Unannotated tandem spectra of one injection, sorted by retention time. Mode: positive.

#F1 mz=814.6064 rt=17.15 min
146.9821 ... 387 / 184.0738 ... 214 / 427.2207 ... 22 / 513.2349 ... 33 / 609.4892 ... 211 / 631.4705 ... 999 / 755.4612 ... 107 / 814.6050 ... 47

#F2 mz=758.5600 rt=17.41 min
184.0635 ... 999 / 185.0489 ... 214 / 186.0198 ... 62

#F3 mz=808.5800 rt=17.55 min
184.0438 ... 999 / 185.0064 ... 172 / 624.5143 ... 30 / 747.5521 ... 64 / 748.5203 ... 291 / 749.5165 ... 41 / 808.5787 ... 27

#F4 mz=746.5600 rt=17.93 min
184.0708 ... 999 / 185.0367 ... 225 / 186.0481 ... 63 / 621.5533 ... 30 / 622.5634 ... 90

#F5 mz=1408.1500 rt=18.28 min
685.6394 ... 23 / 686.5767 ... 26 / 703.6924 ... 925 / 704.6132 ... 999 / 705.5840 ... 187 / 717.6251 ... 40 / 718.6488 ... 42 / 886.6907 ... 599 / 887.6611 ... 827 / 888.6038 ... 209

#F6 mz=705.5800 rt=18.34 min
184.0584 ... 999 / 185.0413 ... 257 / 186.0289 ... 80 / 686.6369 ... 65 / 687.6410 ... 107

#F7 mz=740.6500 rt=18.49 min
184.0511 ... 999 / 185.0453 ... 236 / 186.0648 ... 76 / 599.5176 ... 46 / 681.5432 ... 20 / 710.8215 ... 107 / 721.8221 ... 40 / 722.7415 ... 130

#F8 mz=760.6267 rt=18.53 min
146.9822 ... 104 / 184.0739 ... 295 / 185.0775 ... 73 / 186.0782 ... 28 / 537.5717 ... 26 / 555.5831 ... 24 / 577.5643 ... 999 / 578.5679 ... 88 / 701.5576 ... 487 / 702.5627 ... 45 / 760.6321 ... 40

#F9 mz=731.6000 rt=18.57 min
184.0704 ... 999 / 185.0511 ... 195 / 186.1102 ... 57 / 713.7095 ... 132

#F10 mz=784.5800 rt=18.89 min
184.0745 ... 999 / 185.0734 ... 196 / 186.0372 ... 55 / 600.6423 ... 20 / 723.6503 ... 28 / 724.7181 ... 189 / 725.7032 ... 59

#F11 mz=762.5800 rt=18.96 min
124.9999 ... 42 / 184.0737 ... 999 / 185.0773 ... 403 / 186.0780 ... 432 / 187.0814 ... 92

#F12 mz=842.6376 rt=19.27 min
105.1200 ... 29 / 133.0849 ... 31 / 146.9818 ... 341 / 184.0735 ... 606 / 186.0692 ... 38 / 186.1715 ... 35 / 231.2560 ... 38 / 328.9765 ... 31 / 369.8564 ... 34 / 538.4204 ... 33 / 637.5217 ... 177 / 659.5016 ... 999 / 666.3779 ... 41 / 670.4533 ... 35 / 771.5031 ... 35 / 783.4912 ... 175 / 801.2411 ... 32

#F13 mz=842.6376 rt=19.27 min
659.7306 ... 105 / 782.6686 ... 40 / 783.6167 ... 999 / 784.7192 ... 501

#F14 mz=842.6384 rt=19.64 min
184.0506 ... 93 / 550.3568 ... 20 / 659.5626 ... 23 / 782.8200 ... 78 / 783.6049 ... 447 / 784.7414 ... 999 / 806.7674 ... 23 / 824.6150 ... 32

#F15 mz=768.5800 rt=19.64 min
184.0863 ... 999 / 185.0301 ... 180 / 186.0361 ... 33 / 526.3630 ... 42 / 527.3816 ... 72

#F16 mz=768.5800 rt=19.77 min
184.0349 ... 999 / 185.0569 ... 199 / 186.1268 ... 47 / 526.3593 ... 36 / 527.4377 ... 60 / 528.3911 ... 30 / 709.5757 ... 45

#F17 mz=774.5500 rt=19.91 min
184.0692 ... 999 / 185.0311 ... 200 / 185.9935 ... 36 / 385.2495 ... 148 / 390.2863 ... 509 / 649.5639 ... 65 / 650.5666 ... 67 / 745.3019 ... 20 / 756.6896 ... 109

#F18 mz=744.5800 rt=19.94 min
184.0626 ... 999 / 185.0454 ... 195 / 186.0215 ... 52 / 502.3483 ... 28 / 503.3621 ... 54 / 504.3999 ... 25

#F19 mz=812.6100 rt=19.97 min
184.0469 ... 999 / 185.0268 ... 162 / 752.5471 ... 116 / 753.5387 ... 60 / 812.6206 ... 31

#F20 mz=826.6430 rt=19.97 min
184.0760 ... 89 / 462.4105 ... 162 / 463.3826 ... 84 / 464.3862 ... 63 / 643.5839 ... 47 / 691.3033 ... 42 / 741.6725 ... 51 / 764.5260 ... 47 / 766.9902 ... 319 / 767.6894 ... 999 / 768.6880 ... 459 / 794.6970 ... 48 / 795.6620 ... 42 / 796.7424 ... 52 / 808.6898 ... 189 / 809.6026 ... 89 / 817.5397 ... 107 / 818.3278 ... 45

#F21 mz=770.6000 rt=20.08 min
184.0489 ... 999 / 185.0269 ... 194 / 186.0263 ... 45

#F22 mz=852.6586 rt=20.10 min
283.2584 ... 64 / 490.3682 ... 93 / 629.6660 ... 48 / 669.7257 ... 116 / 701.3746 ... 66 / 712.1397 ... 46 / 735.6583 ... 151 / 792.6628 ... 176 / 793.6357 ... 999 / 794.6451 ... 489 / 806.7125 ... 47 / 816.7712 ... 90 / 817.7697 ... 56 / 818.6821 ... 46 / 832.7077 ... 110 / 833.8251 ... 107 / 834.7646 ... 163 / 835.7149 ... 121

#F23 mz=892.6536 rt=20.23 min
760.7265 ... 116 / 761.7089 ... 543 / 832.8928 ... 30 / 833.7911 ... 79 / 834.7560 ... 999 / 874.8323 ... 63

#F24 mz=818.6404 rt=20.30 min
184.1121 ... 439 / 458.3887 ... 47 / 478.4565 ... 29 / 479.4472 ... 28 / 506.3961 ... 51 / 526.3799 ... 37 / 552.4860 ... 25 / 635.5496 ... 22 / 676.3188 ... 41 / 677.2701 ... 24 / 689.6909 ... 34 / 690.3455 ... 42 / 758.5863 ... 150 / 759.5817 ... 999 / 760.6368 ... 837 / 800.7349 ... 32 / 801.6969 ... 58

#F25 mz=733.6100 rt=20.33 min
124.9996 ... 24 / 184.0736 ... 999 / 185.0772 ... 257 / 186.0780 ... 100

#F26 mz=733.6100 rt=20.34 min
184.0811 ... 999 / 185.0655 ... 294 / 186.0987 ... 111 / 715.7704 ... 200

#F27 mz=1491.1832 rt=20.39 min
731.6349 ... 493 / 745.6662 ... 28 / 760.6272 ... 657 / 774.6472 ... 77 / 943.6561 ... 999

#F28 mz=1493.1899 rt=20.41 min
713.7802 ... 20 / 731.7867 ... 375 / 732.7387 ... 525 / 733.6902 ... 290 / 745.7948 ... 30 / 746.6838 ... 32 / 760.7948 ... 432 / 761.7068 ... 741 / 762.6794 ... 337 / 774.6720 ... 54 / 775.7819 ... 96 / 776.6954 ... 53 / 943.7660 ... 474 / 944.7805 ... 999 / 945.8419 ... 649 / 1434.2404 ... 25

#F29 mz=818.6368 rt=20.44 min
184.0188 ... 150 / 504.4457 ... 30 / 759.6363 ... 113 / 760.6850 ... 999

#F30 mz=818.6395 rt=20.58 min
184.0251 ... 711 / 504.4360 ... 515 / 505.5438 ... 225 / 506.4214 ... 188 / 507.4291 ... 107 / 516.5001 ... 49 / 526.4195 ... 100 / 527.3940 ... 86 / 552.3372 ... 81 / 665.4728 ... 48 / 666.4386 ... 98 / 676.0767 ... 934 / 677.1879 ... 899 / 758.6176 ... 65 / 759.5624 ... 665 / 760.6157 ... 999 / 788.6702 ... 61 / 801.6777 ... 72

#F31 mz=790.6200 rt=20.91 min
124.9999 ... 34 / 184.0737 ... 999 / 185.0773 ... 403 / 186.0780 ... 415 / 187.0815 ... 84

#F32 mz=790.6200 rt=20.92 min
184.0803 ... 999 / 185.0331 ... 412 / 186.0439 ... 366 / 187.0893 ... 77

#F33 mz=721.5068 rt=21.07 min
103.0769 ... 22 / 113.0606 ... 25 / 133.0858 ... 26 / 184.0737 ... 999 / 185.0775 ... 170 / 186.0779 ... 29 / 225.2688 ... 20 / 280.3005 ... 109 / 281.3071 ... 23 / 344.2113 ... 29 / 359.7077 ... 26 / 551.3240 ... 61 / 577.0312 ... 27 / 598.5298 ... 25 / 607.3837 ... 49 / 667.3970 ... 25 / 690.4803 ... 22

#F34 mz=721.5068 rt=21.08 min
184.1418 ... 999 / 185.0541 ... 51 / 280.3246 ... 68 / 283.2840 ... 80 / 298.3393 ... 49 / 575.5855 ... 58 / 578.4855 ... 43 / 579.4379 ... 49 / 580.6786 ... 40 / 591.4301 ... 90 / 596.6623 ... 55 / 597.6409 ... 310 / 598.5679 ... 42 / 663.6284 ... 133 / 685.3746 ... 61 / 686.5907 ... 64 / 694.8716 ... 98 / 703.5530 ... 274

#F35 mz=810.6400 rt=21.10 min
184.0838 ... 703 / 185.0516 ... 38 / 625.6016 ... 22 / 626.5789 ... 105 / 627.5953 ... 46 / 630.7124 ... 31 / 749.6919 ... 105 / 750.6125 ... 999 / 751.5854 ... 368 / 791.7217 ... 52 / 792.7240 ... 74

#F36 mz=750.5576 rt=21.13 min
95.0854 ... 22 / 125.0001 ... 37 / 146.9821 ... 159 / 184.0737 ... 999 / 185.0776 ... 248 / 186.0780 ... 90 / 361.2742 ... 22 / 387.2905 ... 62 / 604.5417 ... 62 / 626.5211 ... 68

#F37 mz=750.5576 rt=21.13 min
184.0609 ... 820 / 185.0953 ... 144 / 186.0996 ... 25 / 359.2952 ... 34 / 361.2774 ... 26 / 364.2971 ... 235 / 387.2964 ... 88 / 390.3849 ... 182 / 392.3549 ... 123 / 603.6685 ... 29 / 609.6365 ... 42 / 625.6130 ... 999 / 626.6139 ... 730 / 651.5645 ... 34 / 663.5609 ... 135 / 706.6729 ... 67 / 707.6118 ... 77 / 732.6274 ... 124

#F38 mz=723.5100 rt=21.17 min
183.9314 ... 179 / 185.1696 ... 125 / 186.1061 ... 162 / 283.2484 ... 61 / 417.1505 ... 62 / 576.6782 ... 139 / 591.4353 ... 58 / 598.7358 ... 259 / 599.6912 ... 720 / 622.4589 ... 61 / 625.6196 ... 413 / 635.5995 ... 59 / 663.6013 ... 788 / 664.5536 ... 999 / 704.7849 ... 140 / 705.6689 ... 468 / 706.6510 ... 350 / 714.8909 ... 115

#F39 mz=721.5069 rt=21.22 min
125.0003 ... 27 / 184.0736 ... 999 / 185.0773 ... 281 / 186.0777 ... 170

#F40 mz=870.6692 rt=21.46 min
95.1230 ... 45 / 146.9821 ... 59 / 165.8479 ... 47 / 167.9276 ... 53 / 171.9310 ... 44 / 184.0737 ... 999 / 189.1489 ... 56 / 283.2628 ... 44 / 365.4154 ... 45 / 482.1048 ... 55 / 528.3519 ... 54 / 646.3380 ... 63 / 647.4707 ... 52 / 703.4340 ... 46

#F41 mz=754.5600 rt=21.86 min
361.3488 ... 168 / 362.3210 ... 235 / 363.3068 ... 159 / 392.3687 ... 762 / 393.3422 ... 999 / 394.3492 ... 541 / 613.6465 ... 29 / 735.6965 ... 125 / 736.6519 ... 411

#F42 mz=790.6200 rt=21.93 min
184.1171 ... 999 / 185.0406 ... 157 / 747.6012 ... 92

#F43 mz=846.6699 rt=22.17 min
122.9731 ... 34 / 134.1192 ... 38 / 146.9811 ... 93 / 170.8662 ... 35 / 184.0736 ... 999 / 291.2457 ... 36 / 304.3802 ... 37 / 591.8527 ... 32 / 663.5703 ... 116 / 787.5606 ... 140 / 804.4186 ... 35

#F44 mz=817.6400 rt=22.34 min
184.0737 ... 999 / 185.0773 ... 280 / 186.0780 ... 212 / 503.8374 ... 52 / 516.8452 ... 37 / 584.5793 ... 48 / 602.5881 ... 74 / 610.5939 ... 71 / 628.6030 ... 77 / 758.6060 ... 33 / 788.0984 ... 81 / 817.6381 ... 178

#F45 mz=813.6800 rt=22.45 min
184.0838 ... 999 / 185.0802 ... 204 / 186.0868 ... 54 / 753.7271 ... 56 / 754.7734 ... 22 / 794.7967 ... 143 / 795.8582 ... 154

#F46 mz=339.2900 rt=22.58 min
81.0839 ... 161 / 95.0562 ... 280 / 97.1339 ... 138 / 109.1488 ... 209 / 111.1478 ... 113 / 121.0690 ... 246 / 123.1043 ... 146 / 135.1699 ... 291 / 137.1172 ... 82 / 139.0723 ... 80 / 149.0886 ... 214 / 163.1018 ... 110 / 177.1745 ... 96 / 191.2454 ... 82 / 247.2349 ... 561 / 265.2234 ... 999 / 279.2415 ... 93 / 321.2322 ... 401

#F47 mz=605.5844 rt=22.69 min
299.2648 ... 585 / 300.2556 ... 25 / 346.3492 ... 523 / 569.6152 ... 34 / 570.6029 ... 715 / 587.8841 ... 109 / 588.6048 ... 999

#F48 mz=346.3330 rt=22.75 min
95.1196 ... 300 / 97.0844 ... 386 / 98.1056 ... 226 / 109.1179 ... 199 / 111.1374 ... 185 / 121.1164 ... 999 / 122.0987 ... 134 / 123.0996 ... 211 / 135.1240 ... 696 / 136.1436 ... 250 / 139.1667 ... 87 / 141.1506 ... 83 / 149.1632 ... 456 / 153.1888 ... 88 / 157.1545 ... 142 / 170.1918 ... 91 / 271.3410 ... 535 / 329.3315 ... 219

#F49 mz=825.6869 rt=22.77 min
184.0321 ... 999 / 765.7445 ... 116 / 766.7057 ... 262 / 796.3940 ... 35 / 807.7558 ... 235 / 825.6940 ... 146

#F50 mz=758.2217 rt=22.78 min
147.0660 ... 81 / 149.0452 ... 385 / 167.0558 ... 56 / 184.0738 ... 999 / 221.0849 ... 285 / 225.0435 ... 187 / 239.0955 ... 104 / 281.0517 ... 584 / 285.0099 ... 76 / 299.0624 ... 508 / 326.9664 ... 63 / 341.0186 ... 422 / 344.9772 ... 98 / 355.0709 ... 300 / 359.0293 ... 384 / 415.0377 ... 348 / 429.0893 ... 112 / 475.0043 ... 48

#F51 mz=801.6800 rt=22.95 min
184.0768 ... 999 / 185.0422 ... 146 / 186.0372 ... 25 / 782.7519 ... 118 / 783.7429 ... 73 / 801.6759 ... 64

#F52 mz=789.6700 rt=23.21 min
184.0717 ... 999 / 185.0266 ... 180 / 186.0335 ... 29 / 770.7349 ... 158 / 771.7308 ... 80

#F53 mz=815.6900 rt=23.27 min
184.0292 ... 999 / 185.0436 ... 276 / 186.0705 ... 98 / 797.7312 ... 276 / 806.8102 ... 45

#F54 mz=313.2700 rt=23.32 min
69.0754 ... 63 / 71.0341 ... 94 / 81.1115 ... 262 / 85.1216 ... 111 / 95.1196 ... 354 / 97.1202 ... 161 / 109.0903 ... 313 / 111.1257 ... 81 / 123.1083 ... 253 / 125.0974 ... 103 / 139.1137 ... 42 / 165.1612 ... 59 / 221.2825 ... 136 / 239.2117 ... 856 / 253.2873 ... 60 / 257.2792 ... 999 / 271.2536 ... 67 / 295.1443 ... 132

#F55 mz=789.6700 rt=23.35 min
184.0542 ... 999 / 185.0515 ... 192 / 186.1425 ... 48 / 770.7143 ... 130 / 771.7314 ... 104

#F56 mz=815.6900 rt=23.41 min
184.0381 ... 999 / 185.0542 ... 259 / 186.0330 ... 84 / 797.7374 ... 288

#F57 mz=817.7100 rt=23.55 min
184.0446 ... 999 / 185.0835 ... 272 / 186.0688 ... 105 / 757.7230 ... 29 / 788.6465 ... 32 / 799.7999 ... 152

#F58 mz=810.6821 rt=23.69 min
125.0001 ... 42 / 146.9822 ... 107 / 184.0737 ... 999 / 185.0771 ... 23 / 262.2529 ... 25 / 264.2690 ... 46 / 283.2636 ... 55 / 626.5835 ... 337 / 627.5892 ... 338 / 750.5769 ... 119 / 751.5826 ... 150 / 810.6910 ... 21

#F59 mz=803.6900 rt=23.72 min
184.0883 ... 999 / 185.0336 ... 168 / 186.0690 ... 29 / 784.8027 ... 169 / 785.8074 ... 93

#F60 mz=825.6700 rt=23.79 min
146.9822 ... 79 / 640.6019 ... 95 / 641.6057 ... 439 / 642.6086 ... 718 / 764.5961 ... 26 / 765.5981 ... 437 / 766.6001 ... 999 / 767.6015 ... 21 / 825.6765 ... 256

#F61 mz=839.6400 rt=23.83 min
125.0002 ... 27 / 146.9823 ... 93 / 162.9561 ... 999 / 184.0739 ... 603 / 283.2636 ... 36 / 311.2961 ... 34 / 600.6091 ... 42 / 618.6212 ... 35 / 655.6203 ... 57 / 656.5566 ... 71 / 656.6473 ... 61 / 715.6024 ... 35 / 774.5453 ... 24 / 779.6171 ... 26 / 780.5669 ... 581 / 839.6454 ... 85

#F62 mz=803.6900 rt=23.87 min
184.0764 ... 999 / 185.0687 ... 146 / 186.0977 ... 35 / 784.7980 ... 133 / 785.8153 ... 98

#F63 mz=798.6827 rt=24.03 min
125.0001 ... 37 / 184.0737 ... 999 / 185.0774 ... 52 / 264.2683 ... 103

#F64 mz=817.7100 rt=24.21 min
184.0526 ... 999 / 185.0772 ... 262 / 186.0351 ... 96 / 799.0735 ... 43 / 799.7540 ... 282

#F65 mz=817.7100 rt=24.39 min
184.0544 ... 999 / 185.0412 ... 282 / 186.0222 ... 94 / 693.7524 ... 22 / 757.6752 ... 26 / 798.7747 ... 26 / 799.7797 ... 299

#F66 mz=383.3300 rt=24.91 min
109.1274 ... 62 / 123.0998 ... 74 / 137.0881 ... 63 / 157.1251 ... 76 / 163.1620 ... 89 / 239.2921 ... 124 / 253.1831 ... 161 / 271.1895 ... 68 / 281.3120 ... 66 / 295.1799 ... 160 / 309.1650 ... 116 / 311.2421 ... 87 / 323.1826 ... 252 / 325.2776 ... 92 / 327.1252 ... 333 / 337.2491 ... 83 / 347.1787 ... 95 / 365.3057 ... 999

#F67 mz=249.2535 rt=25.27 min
118.1403 ... 305 / 132.1285 ... 999 / 189.0885 ... 35 / 203.1420 ... 32 / 207.0933 ... 23 / 221.1563 ... 20 / 231.1527 ... 135

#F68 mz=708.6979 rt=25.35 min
311.3596 ... 90 / 409.3553 ... 140 / 411.4879 ... 98 / 435.3658 ... 58 / 437.4097 ... 72 / 578.3708 ... 92 / 603.4356 ... 79 / 632.7617 ... 262 / 647.6110 ... 52 / 648.4764 ... 105 / 649.5114 ... 57 / 650.6566 ... 745 / 663.5660 ... 165 / 672.8140 ... 78 / 673.5926 ... 94 / 689.9063 ... 108 / 690.7360 ... 999 / 691.6483 ... 320

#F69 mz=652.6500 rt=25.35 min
133.0861 ... 250 / 265.2737 ... 46 / 280.3000 ... 86 / 282.2799 ... 51 / 283.2642 ... 208 / 284.2960 ... 95 / 286.2741 ... 67 / 297.2417 ... 36 / 297.2791 ... 879 / 298.3112 ... 130 / 300.2917 ... 55 / 301.2937 ... 41 / 309.2795 ... 87 / 311.2948 ... 999 / 354.3753 ... 85 / 368.3875 ... 45 / 616.6407 ... 58 / 634.6513 ... 713

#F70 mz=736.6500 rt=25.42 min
263.2878 ... 43 / 437.4916 ... 324 / 439.4743 ... 999 / 463.4572 ... 438 / 465.4741 ... 233 / 491.4896 ... 372 / 493.4977 ... 84 / 519.5216 ... 373 / 521.5544 ... 105 / 547.5717 ... 352 / 549.5709 ... 139 / 575.5928 ... 523 / 603.6467 ... 88 / 701.6972 ... 60 / 718.8624 ... 40 / 719.7395 ... 233

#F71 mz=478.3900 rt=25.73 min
337.2487 ... 42 / 377.2429 ... 32 / 391.3008 ... 60 / 393.1328 ... 38 / 415.3653 ... 51 / 417.4235 ... 38 / 418.2067 ... 110 / 419.1951 ... 138 / 420.1447 ... 58 / 421.1940 ... 63 / 433.5135 ... 38 / 435.2093 ... 38 / 443.2604 ... 86 / 459.4626 ... 161 / 460.3582 ... 406 / 461.2858 ... 540 / 469.2624 ... 47 / 478.3852 ... 999

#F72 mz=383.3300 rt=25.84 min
123.1027 ... 10 / 157.1359 ... 11 / 163.1354 ... 9 / 239.2061 ... 12 / 247.2533 ... 15 / 253.1344 ... 14 / 271.2226 ... 8 / 295.1610 ... 12 / 309.2269 ... 9 / 323.1855 ... 30 / 325.2590 ... 8 / 327.0837 ... 41 / 337.3543 ... 10 / 347.2186 ... 10 / 364.6920 ... 15 / 365.3115 ... 102 / 366.1859 ... 10 / 383.3294 ... 999

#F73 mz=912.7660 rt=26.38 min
599.6315 ... 40 / 601.5829 ... 999 / 602.2951 ... 22 / 603.5967 ... 50 / 613.5529 ... 55 / 615.5659 ... 29 / 877.8087 ... 98 / 894.2188 ... 21 / 895.7902 ... 835

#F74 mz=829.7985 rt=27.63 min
95.0855 ... 60 / 109.1012 ... 44 / 123.1173 ... 34 / 135.1174 ... 23 / 225.2215 ... 101 / 272.2978 ... 73 / 299.2578 ... 22 / 523.4732 ... 426 / 570.5482 ... 999

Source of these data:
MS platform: LTQ Velos ETD
Run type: pooled QC
Method: LC-MS/MS lipidomics positive mode
Data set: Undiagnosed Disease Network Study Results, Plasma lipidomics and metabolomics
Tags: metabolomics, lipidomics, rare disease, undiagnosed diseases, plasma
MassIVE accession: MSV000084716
